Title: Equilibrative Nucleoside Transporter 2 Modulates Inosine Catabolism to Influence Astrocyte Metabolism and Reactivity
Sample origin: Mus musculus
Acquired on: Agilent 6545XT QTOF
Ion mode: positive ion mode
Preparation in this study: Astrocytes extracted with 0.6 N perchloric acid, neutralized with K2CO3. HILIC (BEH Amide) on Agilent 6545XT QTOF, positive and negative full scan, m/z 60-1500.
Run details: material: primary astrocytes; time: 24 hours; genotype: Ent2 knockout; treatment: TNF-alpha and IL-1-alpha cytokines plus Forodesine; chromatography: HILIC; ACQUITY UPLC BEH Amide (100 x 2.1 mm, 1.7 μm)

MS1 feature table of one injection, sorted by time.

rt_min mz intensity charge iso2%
1.29 114.057 9.2e2 - -
1.29 379.248 8.8e2 - -
1.29 171.149 8.4e2 - -
1.29 467.301 8.0e2 - -
1.29 96.045 7.6e2 - -
1.29 169.133 7.5e2 - -
1.29 295.154 7.2e2 - -
1.29 483.025 6.4e2 - -
1.29 203.109 5.8e2 - -
1.29 310.221 5.4e2 - -
1.29 127.086 5.1e2 - -
1.29 286.997 3.3e2 - -
1.30 59.990 1.5e3 - -
1.30 509.313 1.3e3 - -
1.30 402.070 9.0e2 - -
1.30 163.043 6.8e2 - -
1.30 113.071 6.6e2 - -
1.30 145.031 5.7e2 - -
1.31 90.012 1.1e3 - -
1.31 453.343 1.0e3 - -
1.31 148.133 7.7e2 - -
1.31 182.190 7.7e2 - -
1.32 82.052 8.9e2 - -
1.32 76.009 5.7e2 - -
1.33 199.053 1.2e3 - -
1.33 299.985 1.1e3 - -
1.33 168.011 7.3e2 - -
1.34 158.027 1.3e3 - -
1.34 282.190 8.7e2 - -
1.34 267.146 6.9e2 - -
1.34 285.097 6.6e2 - -
1.34 250.988 4.2e2 - -
1.34 138.938 1.4e3 - -
1.34 110.071 8.0e2 - -
1.34 105.954 6.4e2 - -
1.34 222.113 5.7e2 - -
1.34 214.948 3.8e2 - -
1.34 253.201 3.4e2 - -
1.35 108.989 7.7e2 - -
1.35 157.169 4.4e2 - -
1.35 131.070 3.6e2 - -
1.36 201.102 1.5e3 1 -
1.36 608.847 6.7e2 - -
1.36 175.053 5.6e2 - -
1.36 597.856 5.2e2 - -
1.36 652.872 4.7e2 - -
1.36 586.833 4.7e2 - -
1.36 157.085 4.4e2 - -
1.36 247.114 3.8e2 - -
1.36 465.777 3.4e2 - -
1.36 90.935 2.9e2 - -
1.37 760.459 1.5e3 2 -
1.37 474.290 8.6e2 2 -
1.37 553.828 8.5e2 - -
1.37 174.076 7.4e2 - -
1.37 140.937 6.6e2 - -
1.37 509.803 6.1e2 2 -
1.37 575.841 6.0e2 - -
1.37 487.790 5.9e2 2 -
1.37 269.159 4.6e2 - -
1.37 512.986 4.4e2 - -
1.37 674.883 4.3e2 - -
1.37 209.154 3.7e2 - -
1.37 564.819 3.5e2 - -
1.37 313.186 3.2e2 - -
1.37 179.107 3.0e2 - -
1.38 782.471 9.4e2 2 -
1.38 227.164 7.7e2 - -
1.38 531.816 7.4e2 2 -
1.38 804.485 5.1e2 2 -
1.38 630.858 4.6e2 - -
1.38 571.685 4.0e2 - -
1.38 199.191 3.6e2 - -
1.38 83.085 3.3e2 - -
1.38 227.127 3.3e2 - -
1.38 239.127 2.9e2 - -
1.38 826.498 2.7e2 - -
1.39 198.185 1.1e3 - -
1.39 172.133 6.3e2 - -
1.39 208.170 6.1e2 - -
1.39 98.071 4.5e2 - -
1.39 391.284 3.8e2 - -
1.39 557.011 3.8e2 - -
1.39 112.090 3.4e2 - -
1.39 154.123 2.9e2 - -
1.39 138.066 1.4e3 - -
1.39 85.065 5.8e2 - -
1.39 527.660 5.5e2 3 -
1.39 144.065 5.4e2 - -
1.39 139.050 5.0e2 - -
1.39 399.346 4.8e2 - -
1.39 195.138 4.5e2 - -
1.39 228.194 3.8e2 - -
1.40 183.102 5.4e2 - -
1.40 542.335 5.2e2 3 -
1.40 155.070 4.3e2 - -
1.40 94.065 3.2e2 - -
1.40 542.805 2.7e2 - -
1.41 245.186 4.2e2 - -
1.42 225.132 7.9e2 - -
1.42 115.076 7.8e2 - -
1.42 137.097 6.1e2 - -
1.42 447.343 3.0e2 - -
1.42 223.977 3.0e2 - -
1.43 97.065 1.3e3 - -
1.43 271.074 3.1e2 - -
1.43 120.041 2.7e2 - -
1.44 288.217 6.3e2 - -
1.44 119.087 4.5e2 - -
1.44 449.358 3.2e2 - -
1.44 96.045 2.6e2 - -
1.44 104.071 1.0e3 - -
1.44 255.091 6.7e2 - -
1.44 109.064 5.4e2 - -
1.44 121.035 4.5e2 - -
1.44 331.106 3.4e2 - -
1.45 404.087 8.6e2 - -
1.45 317.005 6.5e2 - -
1.45 141.091 4.4e2 - -
1.45 74.060 3.7e2 - -
1.45 166.086 3.0e2 - -
1.45 289.012 3.0e2 - -
1.46 283.950 1.5e3 - -
1.46 84.045 9.0e2 - -
1.46 128.070 8.4e2 - -
1.46 421.328 4.8e2 - -
1.46 226.928 4.1e2 - -
1.46 308.139 3.9e2 - -
1.46 193.121 3.6e2 - -
1.46 54.034 3.0e2 - -
1.47 461.134 6.7e2 - -
1.47 212.165 5.8e2 - -
1.47 336.974 5.7e2 - -
1.47 134.082 5.6e2 - -
1.47 111.044 4.8e2 - -
1.47 211.134 3.8e2 - -
1.47 413.264 2.7e2 - -
1.48 88.076 5.5e2 - -
1.49 132.102 6.6e2 - -
1.50 306.977 5.2e2 - -
1.50 85.910 4.9e2 - -
1.51 241.031 6.8e2 - -
1.51 113.115 3.3e2 - -
1.52 263.012 7.4e2 - -
1.52 322.950 5.8e2 - -
1.52 562.973 3.5e2 - -
1.52 546.999 3.5e2 - -
1.53 525.017 2.9e2 - -
1.55 129.023 4.1e2 - -
1.55 316.942 3.0e2 - -
1.56 143.030 8.0e2 - -
1.57 159.007 6.0e2 - -
1.57 203.063 3.2e2 - -
1.58 213.032 5.8e2 - -
1.60 81.913 3.6e2 - -
1.61 288.289 3.3e2 - -
1.63 82.914 2.6e2 - -
1.64 200.095 1.2e3 - -
1.66 84.045 1.1e3 - -
1.67 160.901 9.3e2 - -
1.67 168.065 6.9e2 - -
1.68 229.100 5.2e2 - -
1.68 110.059 4.0e2 - -
1.68 112.095 4.0e2 - -
1.68 99.055 3.0e2 - -
1.68 250.891 3.6e2 - -
1.69 80.050 8.3e2 - -
1.69 261.189 3.8e2 - -
1.69 96.080 3.5e2 - -
1.69 147.092 3.3e2 - -
1.70 222.112 4.8e2 - -
1.70 111.044 3.2e2 - -
1.71 108.080 3.1e2 - -
1.72 178.134 1.4e3 1 -
1.72 79.054 6.2e2 - -
1.72 237.195 4.4e2 - -
1.72 98.060 3.3e2 - -
1.73 81.070 8.7e2 - -
1.73 124.025 5.3e2 - -
1.73 123.055 5.3e2 - -
1.73 116.016 4.5e2 - -
1.73 393.285 4.2e2 - -
1.74 200.037 6.2e2 - -
1.74 82.998 4.1e2 - -
1.75 201.102 1.1e3 - -
1.75 124.077 8.6e2 - -
1.75 105.954 6.0e2 - -
1.77 181.059 4.7e2 - -
1.77 100.076 3.8e2 - -
1.78 157.086 4.3e2 - -
1.78 421.328 3.4e2 - -
1.78 288.288 3.0e2 - -
1.78 234.917 2.9e2 - -
1.78 110.071 5.5e2 - -
1.79 448.011 9.9e2 - -
1.79 223.977 5.2e2 - -
1.79 199.983 4.9e2 - -
1.79 196.169 4.7e2 - -
1.80 95.086 7.2e2 - -
1.80 130.086 5.8e2 - -
